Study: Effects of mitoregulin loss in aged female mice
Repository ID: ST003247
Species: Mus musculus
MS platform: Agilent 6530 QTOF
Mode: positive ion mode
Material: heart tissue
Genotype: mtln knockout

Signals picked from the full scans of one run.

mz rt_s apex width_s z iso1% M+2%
254.211 240 3.5e3 4 - - -
729.812 240 2.8e3 12 - - -
554.379 240 2.7e3 7 3 81 -
202.180 240 2.7e3 70 - - -
517.338 240 2.3e3 16 - - -
238.099 241 6.9e3 65 - - -
823.533 241 5.0e3 17 1 40 -
208.169 242 2.1e4 4 - - -
777.655 242 2.1e4 4 1 51 14
266.172 242 1.1e4 4 1 16 -
430.364 242 9.9e3 6 - - -
392.334 242 9.8e3 4 1 26 -
822.514 242 6.2e3 6 - - -
444.380 242 5.2e3 4 - - -
163.147 242 4.8e3 4 - - -
358.366 242 4.5e3 72 - - -
330.336 242 4.0e3 117 - - -
242.176 242 3.6e3 4 - - -
192.148 242 3.5e3 4 - - -
298.274 242 3.1e3 5 - - -
880.555 242 3.1e3 38 - - -
635.432 242 2.9e3 6 - - -
609.403 242 2.4e3 4 - - -
151.145 242 2.3e3 4 - - -
411.324 242 2.1e3 6 - - -
240.152 242 2.0e3 21 - - -
147.116 242 2.0e3 3 - - -
113.107 242 1.9e3 36 - - -
459.416 242 2.4e4 4 1 32 7
193.158 242 2.3e4 4 1 17 -
209.159 242 1.9e4 4 - - -
175.148 242 1.8e4 4 1 15 -
221.175 242 1.6e4 5 - - -
386.327 242 1.6e4 4 1 25 -
198.185 242 1.3e4 4 1 18 -
191.143 242 1.2e4 4 - - -
368.317 242 1.1e4 5 - - -
173.132 242 1.1e4 4 - - -
629.510 242 8.3e3 4 1 40 -
362.303 242 8.1e3 5 - - -
